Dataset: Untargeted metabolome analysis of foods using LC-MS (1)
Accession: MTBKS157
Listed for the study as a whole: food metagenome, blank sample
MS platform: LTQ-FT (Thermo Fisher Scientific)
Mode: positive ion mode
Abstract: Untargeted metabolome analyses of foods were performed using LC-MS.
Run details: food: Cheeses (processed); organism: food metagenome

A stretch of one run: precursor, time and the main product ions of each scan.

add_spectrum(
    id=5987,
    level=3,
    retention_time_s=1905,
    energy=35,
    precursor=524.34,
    data={227.113: 5, 312.145: 3, 324.269: 15, 340.131: 13, 393.148: 15, 409.402: 10, 411.219: 8, 427.292: 7, 437.330: 11, 480.503: 3, 488.395: 4, 494.471: 6, 496.299: 20, 506.319: 100}
)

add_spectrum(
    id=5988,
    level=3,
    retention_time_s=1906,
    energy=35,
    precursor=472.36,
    data={199.129: 4, 227.057: 54, 246.170: 33, 340.144: 100, 375.285: 7, 454.595: 10, 455.269: 81}
)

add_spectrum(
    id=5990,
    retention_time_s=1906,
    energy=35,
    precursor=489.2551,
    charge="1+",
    data={147.930: 18, 215.114: 5, 225.119: 5, 229.161: 4, 243.115: 27, 247.162: 100, 296.094: 15, 324.043: 55, 342.149: 73, 453.185: 7, 471.191: 26}
)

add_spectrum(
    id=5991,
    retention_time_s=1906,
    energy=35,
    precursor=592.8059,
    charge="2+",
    data={494.350: 98, 495.312: 18, 519.975: 11, 575.324: 18, 584.169: 80, 691.400: 100, 692.395: 32, 738.464: 13, 809.495: 10, 828.410: 12, 937.582: 27, 938.530: 9, 1038.583: 20, 1039.718: 10}
)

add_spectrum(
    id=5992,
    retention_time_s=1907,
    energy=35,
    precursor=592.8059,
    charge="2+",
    data={494.335: 99, 495.322: 24, 520.098: 12, 575.262: 9, 576.102: 18, 584.252: 84, 691.443: 100, 692.436: 31, 809.570: 11, 828.535: 11, 937.535: 30, 938.585: 14, 1038.621: 18, 1039.661: 10}
)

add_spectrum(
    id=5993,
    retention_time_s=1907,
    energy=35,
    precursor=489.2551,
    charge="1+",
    data={148.000: 21, 149.030: 5, 243.038: 24, 244.144: 11, 247.073: 100, 248.116: 41, 296.108: 11, 297.113: 10, 324.083: 39, 325.171: 32, 342.101: 56, 343.226: 45, 471.164: 21, 472.230: 21}
)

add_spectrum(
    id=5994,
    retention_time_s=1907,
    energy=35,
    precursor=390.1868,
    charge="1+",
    data={132.001: 8, 241.078: 4, 259.081: 6, 354.206: 7, 372.108: 100}
)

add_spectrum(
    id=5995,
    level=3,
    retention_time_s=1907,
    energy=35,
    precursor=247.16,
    data={147.928: 100, 229.183: 13}
)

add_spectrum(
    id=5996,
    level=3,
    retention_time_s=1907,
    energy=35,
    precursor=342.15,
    data={243.006: 83, 296.146: 22, 297.194: 19, 313.806: 8, 324.164: 100}
)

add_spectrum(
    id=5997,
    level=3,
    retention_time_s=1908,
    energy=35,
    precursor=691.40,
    data={245.225: 10, 248.143: 5, 316.270: 7, 376.387: 8, 429.222: 12, 444.401: 44, 447.322: 9, 527.250: 64, 528.156: 6, 545.251: 63, 655.287: 10, 656.298: 8, 673.391: 100, 674.494: 13}
)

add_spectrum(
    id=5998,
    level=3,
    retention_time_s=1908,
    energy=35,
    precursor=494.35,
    data={339.309: 9, 357.331: 4, 363.166: 17, 379.342: 6, 381.321: 18, 407.323: 9, 433.593: 5, 440.390: 4, 459.444: 5, 466.345: 22, 476.368: 100, 477.428: 29}
)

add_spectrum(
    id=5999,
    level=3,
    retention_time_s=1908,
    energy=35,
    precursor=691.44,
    data={245.010: 5, 376.226: 7, 411.862: 6, 426.027: 7, 429.316: 10, 444.197: 41, 447.335: 11, 527.417: 74, 528.155: 7, 545.411: 64, 655.419: 14, 656.336: 11, 673.386: 100, 674.472: 13}
)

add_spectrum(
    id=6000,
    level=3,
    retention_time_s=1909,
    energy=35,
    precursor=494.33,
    data={225.980: 4, 339.446: 12, 363.282: 13, 381.262: 16, 397.333: 5, 407.386: 9, 433.369: 8, 466.474: 26, 476.392: 100, 477.373: 32}
)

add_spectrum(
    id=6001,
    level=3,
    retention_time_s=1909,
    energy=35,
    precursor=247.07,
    data={147.915: 100, 201.101: 4, 229.087: 19}
)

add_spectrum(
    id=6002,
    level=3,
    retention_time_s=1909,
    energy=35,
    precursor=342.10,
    data={224.955: 4, 243.016: 100, 295.990: 24, 297.164: 13, 314.098: 8, 324.168: 72}
)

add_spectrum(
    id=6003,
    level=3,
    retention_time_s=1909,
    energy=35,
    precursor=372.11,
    data={131.987: 100, 240.991: 69, 325.942: 9, 354.157: 97}
)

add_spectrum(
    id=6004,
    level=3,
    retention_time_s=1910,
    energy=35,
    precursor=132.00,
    data={86.011: 100}
)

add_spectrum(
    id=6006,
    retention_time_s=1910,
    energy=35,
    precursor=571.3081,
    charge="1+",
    data={213.185: 4, 230.167: 100, 329.246: 12, 553.207: 17}
)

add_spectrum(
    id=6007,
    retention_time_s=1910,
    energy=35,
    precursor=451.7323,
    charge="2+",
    data={385.609: 5, 430.800: 7, 443.040: 14, 528.387: 5, 557.923: 3, 657.431: 17, 770.488: 100, 771.518: 6}
)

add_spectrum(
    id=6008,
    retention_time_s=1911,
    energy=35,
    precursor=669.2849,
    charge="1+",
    data={345.261: 10, 424.232: 7, 443.201: 4, 553.344: 3, 554.448: 4, 571.362: 100, 651.350: 3, 652.393: 3}
)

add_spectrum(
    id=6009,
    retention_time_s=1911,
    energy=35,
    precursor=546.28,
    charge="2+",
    data={247.110: 7, 300.121: 12, 360.199: 3, 371.153: 13, 399.211: 100, 450.138: 3, 459.003: 63, 528.295: 8, 537.026: 6}
)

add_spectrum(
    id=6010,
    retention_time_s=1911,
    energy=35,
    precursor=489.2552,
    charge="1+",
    data={148.100: 17, 229.080: 4, 243.025: 22, 247.127: 100, 248.207: 12, 296.096: 13, 297.183: 6, 324.081: 49, 325.186: 12, 342.089: 74, 343.175: 15, 453.175: 5, 471.156: 33, 472.239: 10}
)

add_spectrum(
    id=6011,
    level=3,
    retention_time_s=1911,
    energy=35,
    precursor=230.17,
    data={69.875: 8, 116.034: 4, 133.022: 27, 212.037: 13, 213.114: 100}
)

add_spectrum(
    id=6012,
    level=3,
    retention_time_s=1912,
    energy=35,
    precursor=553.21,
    data={213.091: 6, 230.189: 100, 329.360: 11, 433.950: 4, 545.113: 4}
)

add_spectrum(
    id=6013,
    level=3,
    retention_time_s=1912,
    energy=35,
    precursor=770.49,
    data={528.422: 8, 640.512: 5, 657.475: 100, 742.479: 58, 752.568: 13, 753.636: 7}
)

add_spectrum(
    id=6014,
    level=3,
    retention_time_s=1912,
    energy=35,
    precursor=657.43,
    data={286.113: 3, 380.263: 3, 382.409: 4, 399.396: 5, 482.151: 5, 486.513: 3, 493.553: 4, 500.441: 6, 511.432: 9, 528.415: 100, 598.385: 5, 613.502: 5, 629.460: 63, 640.544: 28}
)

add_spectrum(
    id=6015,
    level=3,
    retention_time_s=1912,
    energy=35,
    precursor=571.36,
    data={198.062: 9, 216.047: 22, 299.137: 29, 300.050: 9, 310.217: 9, 327.143: 11, 328.230: 55, 345.137: 100, 424.350: 68, 458.325: 28, 486.403: 10, 536.311: 10, 553.503: 17, 554.375: 89}
)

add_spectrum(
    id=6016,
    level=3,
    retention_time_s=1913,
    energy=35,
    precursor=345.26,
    data={198.124: 8, 216.016: 15, 282.086: 13, 299.055: 10, 300.187: 14, 310.085: 11, 311.157: 5, 327.172: 16, 328.195: 100}
)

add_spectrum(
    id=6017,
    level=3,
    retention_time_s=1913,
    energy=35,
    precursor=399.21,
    data={213.021: 4, 243.125: 9, 286.092: 4, 300.076: 69, 324.217: 3, 353.374: 4, 354.264: 13, 371.133: 100, 381.195: 7}
)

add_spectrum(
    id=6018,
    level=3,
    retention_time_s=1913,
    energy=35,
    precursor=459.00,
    data={186.082: 16, 315.352: 8, 375.584: 18, 384.584: 21, 393.456: 41, 402.390: 13, 407.189: 18, 427.535: 8, 430.465: 10, 432.451: 12, 436.149: 23, 441.389: 22, 450.158: 100, 450.994: 19}
)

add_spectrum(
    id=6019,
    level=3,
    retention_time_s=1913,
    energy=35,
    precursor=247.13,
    data={130.019: 4, 147.947: 100, 229.128: 14}
)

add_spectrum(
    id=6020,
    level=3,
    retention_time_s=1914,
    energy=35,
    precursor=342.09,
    data={229.256: 3, 242.999: 100, 296.053: 41, 297.291: 18, 314.017: 4, 324.081: 77}
)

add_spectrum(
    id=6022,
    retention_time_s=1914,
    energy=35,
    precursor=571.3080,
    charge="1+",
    data={213.048: 5, 230.129: 100, 329.263: 10, 553.235: 17}
)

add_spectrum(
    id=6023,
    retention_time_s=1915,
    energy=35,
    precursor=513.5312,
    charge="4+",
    data={456.298: 12, 470.094: 4, 473.969: 7, 481.022: 31, 582.994: 4, 608.038: 75, 641.064: 100, 1877.939: 4}
)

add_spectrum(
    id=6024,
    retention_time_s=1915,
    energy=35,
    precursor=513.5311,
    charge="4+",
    data={456.157: 12, 473.942: 8, 480.980: 21, 564.978: 4, 582.919: 4, 607.933: 76, 640.998: 100, 1941.443: 3, 1984.062: 6, 1996.255: 3}
)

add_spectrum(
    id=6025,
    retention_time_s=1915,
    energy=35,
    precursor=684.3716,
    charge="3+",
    data={549.955: 7, 583.045: 42, 607.936: 22, 620.897: 13, 626.678: 75, 631.733: 10, 635.131: 22, 641.084: 100, 647.281: 8, 734.310: 15, 911.664: 6, 1905.797: 9, 1989.865: 6, 1998.935: 16}
)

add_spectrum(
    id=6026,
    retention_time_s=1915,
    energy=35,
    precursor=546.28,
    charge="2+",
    data={247.101: 6, 300.065: 11, 371.138: 10, 399.124: 80, 450.122: 3, 459.045: 100, 528.233: 9, 537.059: 9, 731.490: 4}
)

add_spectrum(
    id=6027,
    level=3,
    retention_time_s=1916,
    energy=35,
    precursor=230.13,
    data={69.988: 7, 116.020: 5, 132.954: 19, 211.933: 7, 213.119: 100}
)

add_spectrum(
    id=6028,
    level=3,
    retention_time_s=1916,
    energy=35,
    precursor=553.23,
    data={230.168: 100, 328.926: 4, 464.342: 5, 535.487: 6, 544.029: 9}
)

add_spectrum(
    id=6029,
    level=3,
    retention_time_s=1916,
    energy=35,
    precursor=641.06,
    data={571.197: 4, 573.727: 3, 577.167: 17, 583.042: 100, 584.271: 7, 602.116: 6, 608.206: 8, 614.678: 11, 625.874: 4, 629.350: 7, 631.655: 9}
)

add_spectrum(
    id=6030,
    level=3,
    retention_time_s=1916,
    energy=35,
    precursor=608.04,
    data={540.548: 4, 544.120: 21, 549.951: 100, 556.673: 5, 565.014: 10, 595.873: 5, 598.799: 3}
)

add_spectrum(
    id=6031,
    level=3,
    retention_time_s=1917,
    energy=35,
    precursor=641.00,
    data={573.755: 3, 577.161: 15, 582.922: 100, 608.075: 5, 614.620: 12, 625.701: 3, 629.238: 7}
)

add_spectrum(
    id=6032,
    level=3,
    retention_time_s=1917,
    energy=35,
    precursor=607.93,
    data={538.291: 3, 544.203: 15, 549.950: 100, 551.410: 3, 565.007: 9, 596.187: 12, 598.682: 5}
)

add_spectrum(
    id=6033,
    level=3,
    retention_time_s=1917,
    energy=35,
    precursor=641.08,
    data={550.122: 3, 565.013: 4, 576.933: 16, 577.545: 7, 583.087: 100, 608.321: 3, 614.449: 8, 625.865: 4, 629.712: 10, 631.547: 7}
)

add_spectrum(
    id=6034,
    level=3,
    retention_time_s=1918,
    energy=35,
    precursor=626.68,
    data={544.906: 3, 549.858: 14, 573.699: 9, 577.175: 8, 582.951: 100, 583.574: 12, 585.482: 4}
)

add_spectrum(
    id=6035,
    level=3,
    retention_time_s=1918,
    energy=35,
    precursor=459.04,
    data={186.253: 13, 243.035: 9, 375.219: 12, 375.953: 17, 384.526: 29, 393.548: 55, 402.382: 13, 406.777: 19, 433.134: 10, 435.740: 17, 441.168: 27, 443.290: 12, 450.229: 100, 450.899: 21}
)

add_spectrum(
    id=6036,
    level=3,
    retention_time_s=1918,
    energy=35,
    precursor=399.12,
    data={185.120: 5, 213.044: 7, 243.028: 9, 286.068: 7, 300.110: 65, 353.204: 10, 354.238: 10, 371.155: 100, 381.190: 12}
)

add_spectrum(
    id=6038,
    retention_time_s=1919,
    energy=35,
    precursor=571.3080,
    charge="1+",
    data={213.162: 5, 230.105: 100, 329.250: 9, 553.220: 14}
)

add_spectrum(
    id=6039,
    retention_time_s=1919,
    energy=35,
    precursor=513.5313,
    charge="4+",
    data={456.237: 13, 474.062: 9, 481.027: 34, 583.130: 3, 608.014: 76, 641.060: 100, 1933.975: 8}
)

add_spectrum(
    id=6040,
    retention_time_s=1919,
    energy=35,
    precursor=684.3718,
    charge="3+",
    data={549.974: 7, 583.080: 51, 585.377: 6, 607.926: 21, 614.628: 6, 620.693: 14, 626.720: 90, 631.731: 8, 635.206: 16, 641.074: 100, 647.188: 8, 734.244: 18, 911.089: 7, 911.697: 8}
)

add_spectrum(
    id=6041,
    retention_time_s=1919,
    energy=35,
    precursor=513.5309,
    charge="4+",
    data={456.204: 15, 473.988: 10, 480.955: 25, 582.913: 5, 607.905: 70, 640.982: 100, 1921.482: 3, 1969.831: 3, 1985.069: 9}
)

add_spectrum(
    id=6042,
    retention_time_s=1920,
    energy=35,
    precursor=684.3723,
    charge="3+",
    data={550.015: 8, 582.939: 44, 585.476: 5, 607.977: 25, 614.681: 7, 620.694: 8, 626.591: 75, 631.632: 6, 635.031: 15, 640.964: 100, 647.021: 6, 734.236: 19, 911.379: 10, 1979.505: 7}
)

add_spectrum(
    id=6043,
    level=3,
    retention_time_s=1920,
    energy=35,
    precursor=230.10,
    data={69.896: 8, 115.954: 9, 133.024: 27, 212.152: 10, 213.087: 100}
)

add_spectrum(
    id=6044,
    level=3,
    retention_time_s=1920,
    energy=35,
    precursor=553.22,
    data={213.017: 4, 230.152: 100, 329.400: 9, 507.302: 3, 544.380: 8}
)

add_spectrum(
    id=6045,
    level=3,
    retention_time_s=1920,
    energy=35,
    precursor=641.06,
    data={550.082: 5, 565.397: 4, 571.255: 5, 573.471: 5, 577.219: 13, 577.893: 3, 583.047: 100, 584.197: 4, 584.830: 3, 601.902: 4, 607.927: 7, 614.678: 11, 629.231: 7, 631.674: 6}
)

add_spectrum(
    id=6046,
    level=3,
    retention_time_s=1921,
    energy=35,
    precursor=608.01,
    data={544.126: 16, 545.370: 4, 549.920: 100, 550.818: 5, 564.886: 6, 565.581: 4, 570.824: 4, 592.927: 7, 596.266: 8, 598.746: 4}
)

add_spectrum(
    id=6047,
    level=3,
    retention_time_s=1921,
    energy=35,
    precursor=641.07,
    data={550.707: 3, 576.940: 14, 577.734: 3, 583.151: 100, 584.251: 4, 597.740: 7, 614.687: 7, 626.195: 7, 629.145: 6, 631.456: 4}
)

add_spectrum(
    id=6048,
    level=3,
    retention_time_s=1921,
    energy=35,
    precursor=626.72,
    data={549.929: 14, 568.162: 5, 573.457: 7, 577.375: 5, 583.005: 100}
)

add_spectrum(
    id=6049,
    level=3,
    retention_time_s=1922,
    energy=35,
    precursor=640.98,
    data={573.667: 5, 577.096: 18, 582.936: 100, 584.141: 7, 602.007: 5, 607.985: 10, 614.475: 8, 615.084: 4, 629.307: 8, 631.560: 13}
)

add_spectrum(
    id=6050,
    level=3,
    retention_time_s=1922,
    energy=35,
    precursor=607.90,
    data={544.062: 23, 549.995: 100, 551.373: 5, 556.408: 4, 564.919: 6, 565.538: 3, 596.257: 15, 598.640: 5}
)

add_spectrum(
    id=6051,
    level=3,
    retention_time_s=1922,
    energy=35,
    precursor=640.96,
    data={577.176: 15, 582.954: 100, 606.144: 4, 608.174: 4, 614.543: 12, 629.193: 5, 631.725: 8}
)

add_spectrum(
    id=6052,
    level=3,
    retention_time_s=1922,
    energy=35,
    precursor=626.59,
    data={519.544: 3, 549.973: 18, 573.597: 11, 577.159: 12, 582.955: 100, 614.861: 5}
)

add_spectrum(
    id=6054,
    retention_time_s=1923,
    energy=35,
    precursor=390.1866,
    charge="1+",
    data={132.004: 9, 241.079: 5, 259.027: 6, 354.097: 6, 372.125: 100}
)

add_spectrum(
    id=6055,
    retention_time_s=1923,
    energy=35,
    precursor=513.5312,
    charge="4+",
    data={456.211: 16, 474.089: 6, 481.069: 30, 564.905: 3, 608.001: 73, 641.078: 100, 1902.558: 3, 1906.154: 5, 1990.351: 5, 1991.607: 5}
)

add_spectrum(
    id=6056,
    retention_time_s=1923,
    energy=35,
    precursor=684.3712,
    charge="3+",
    data={550.094: 8, 582.790: 16, 583.413: 22, 608.043: 15, 620.704: 14, 626.718: 59, 631.785: 9, 634.967: 12, 641.053: 100, 647.208: 7, 733.962: 10, 911.399: 9, 1962.480: 15, 1986.142: 10}
)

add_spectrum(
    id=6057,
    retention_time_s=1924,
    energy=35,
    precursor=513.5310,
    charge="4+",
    data={456.169: 15, 473.988: 7, 480.951: 27, 565.048: 3, 583.033: 4, 607.926: 68, 640.943: 100, 1968.523: 8, 1970.992: 4, 1977.006: 6, 1990.432: 22}
)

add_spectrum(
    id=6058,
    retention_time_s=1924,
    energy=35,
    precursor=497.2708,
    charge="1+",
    data={213.060: 5, 230.066: 100, 268.168: 6, 343.177: 6, 479.335: 6, 480.356: 5}
)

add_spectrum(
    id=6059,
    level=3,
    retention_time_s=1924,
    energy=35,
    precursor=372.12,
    data={132.033: 100, 241.116: 51, 326.043: 8, 354.086: 79}
)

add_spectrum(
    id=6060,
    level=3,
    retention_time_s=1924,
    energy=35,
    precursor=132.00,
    data={86.007: 100}
)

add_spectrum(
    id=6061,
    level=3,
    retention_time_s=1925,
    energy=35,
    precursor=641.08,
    data={571.271: 3, 573.665: 4, 577.198: 22, 583.009: 100, 596.456: 4, 601.995: 5, 614.496: 6, 615.125: 4, 629.440: 13, 631.867: 10}
)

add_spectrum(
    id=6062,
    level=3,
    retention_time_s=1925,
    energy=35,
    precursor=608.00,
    data={538.273: 5, 543.951: 13, 549.965: 100, 565.078: 6, 596.063: 11, 598.686: 8}
)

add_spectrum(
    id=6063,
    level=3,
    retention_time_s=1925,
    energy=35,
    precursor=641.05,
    data={549.879: 4, 573.581: 5, 577.120: 18, 583.044: 100, 602.071: 3, 608.286: 8, 614.447: 9, 629.707: 6, 631.570: 5}
)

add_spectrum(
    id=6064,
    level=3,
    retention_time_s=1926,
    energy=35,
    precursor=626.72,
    data={550.019: 29, 573.670: 6, 577.304: 11, 583.080: 100, 585.473: 5, 615.002: 6}
)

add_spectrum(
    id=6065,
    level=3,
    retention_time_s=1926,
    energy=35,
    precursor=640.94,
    data={564.855: 3, 571.295: 3, 573.589: 3, 577.017: 20, 582.940: 100, 601.907: 5, 607.947: 4, 614.620: 19, 625.634: 7, 629.058: 10, 631.610: 6}
)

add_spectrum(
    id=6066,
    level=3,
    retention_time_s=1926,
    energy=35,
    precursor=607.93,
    data={540.629: 4, 543.996: 19, 549.905: 100, 550.899: 3, 564.188: 4, 565.062: 12, 570.413: 4, 592.692: 5, 596.087: 9, 598.561: 5}
)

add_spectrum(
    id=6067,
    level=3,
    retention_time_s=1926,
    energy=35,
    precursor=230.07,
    data={69.905: 6, 116.059: 7, 132.957: 23, 212.001: 12, 213.108: 100}
)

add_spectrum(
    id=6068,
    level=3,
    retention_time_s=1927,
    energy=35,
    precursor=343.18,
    data={183.154: 15, 210.931: 5, 230.052: 100, 325.264: 8, 326.301: 46}
)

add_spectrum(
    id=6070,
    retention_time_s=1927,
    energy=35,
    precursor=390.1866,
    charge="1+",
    data={131.959: 8, 133.050: 4, 241.014: 4, 242.044: 3, 259.078: 7, 260.153: 6, 354.063: 3, 355.193: 8, 372.126: 78, 373.143: 100}
)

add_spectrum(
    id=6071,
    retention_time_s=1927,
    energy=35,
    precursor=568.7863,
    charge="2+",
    data={249.061: 17, 302.205: 69, 377.186: 27, 430.353: 26, 436.196: 15, 505.243: 19, 558.397: 18, 560.042: 68, 632.372: 22, 707.366: 85, 708.422: 18, 760.518: 25, 835.486: 100, 836.560: 31}
)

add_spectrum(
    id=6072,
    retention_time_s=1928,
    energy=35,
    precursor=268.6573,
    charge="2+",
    data={85.907: 6, 119.974: 5, 215.169: 5, 240.205: 3, 243.033: 13, 259.844: 15, 294.252: 20, 388.816: 4, 389.439: 16, 405.285: 22, 423.269: 100, 424.341: 11}
)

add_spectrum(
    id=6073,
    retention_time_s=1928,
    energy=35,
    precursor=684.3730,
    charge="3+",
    data={549.812: 7, 582.910: 38, 601.981: 6, 607.976: 19, 620.735: 11, 626.610: 72, 634.998: 25, 640.958: 100, 734.192: 18, 911.332: 10, 1917.207: 28, 1923.566: 8, 1943.656: 25, 1957.744: 7}
)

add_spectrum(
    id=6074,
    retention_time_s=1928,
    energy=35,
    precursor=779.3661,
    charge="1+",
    data={241.061: 4, 354.246: 4, 372.191: 18, 390.125: 100, 761.403: 3}
)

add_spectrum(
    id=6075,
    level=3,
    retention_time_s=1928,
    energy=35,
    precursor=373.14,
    data={132.055: 97, 132.958: 60, 195.020: 4, 240.993: 34, 241.974: 48, 327.011: 9, 337.044: 5, 354.604: 19, 355.222: 100}
)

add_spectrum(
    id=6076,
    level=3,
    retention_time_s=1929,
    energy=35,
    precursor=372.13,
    data={132.039: 100, 195.106: 4, 241.085: 65, 336.035: 4, 354.125: 94}
)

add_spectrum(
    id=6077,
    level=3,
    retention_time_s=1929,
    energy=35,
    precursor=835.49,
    data={505.263: 8, 558.473: 17, 576.343: 11, 587.408: 4, 631.429: 6, 679.499: 3, 707.421: 100, 817.364: 5}
)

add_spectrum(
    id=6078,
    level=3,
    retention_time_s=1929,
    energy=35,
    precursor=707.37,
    data={249.124: 16, 377.147: 72, 394.219: 41, 441.771: 39, 442.496: 21, 459.517: 29, 505.198: 28, 558.436: 100, 576.261: 20, 597.396: 13, 631.494: 43, 659.505: 18, 679.585: 44, 690.374: 75}
)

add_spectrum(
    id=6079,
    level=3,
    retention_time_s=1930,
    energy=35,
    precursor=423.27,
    data={222.216: 5, 240.136: 34, 258.061: 4, 405.330: 100}
)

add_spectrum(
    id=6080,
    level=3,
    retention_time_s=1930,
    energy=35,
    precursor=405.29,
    data={129.140: 6, 195.140: 4, 222.202: 53, 240.197: 100, 258.285: 22, 275.222: 4, 294.326: 13, 369.385: 4, 387.405: 14}
)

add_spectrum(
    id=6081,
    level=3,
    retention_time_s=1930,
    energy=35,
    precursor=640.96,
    data={565.169: 4, 577.000: 13, 582.961: 100, 584.044: 4, 602.483: 4, 603.093: 7, 614.569: 11, 615.243: 3, 626.122: 4, 628.983: 11, 629.593: 4, 631.758: 7}
)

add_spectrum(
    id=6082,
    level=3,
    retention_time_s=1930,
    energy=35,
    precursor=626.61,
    data={429.422: 3, 519.394: 3, 549.991: 17, 568.234: 5, 573.700: 9, 577.149: 7, 583.060: 100, 585.313: 3}
)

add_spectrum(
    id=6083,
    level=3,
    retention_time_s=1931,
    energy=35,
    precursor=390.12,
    data={131.867: 8, 259.037: 7, 354.189: 8, 372.117: 100}
)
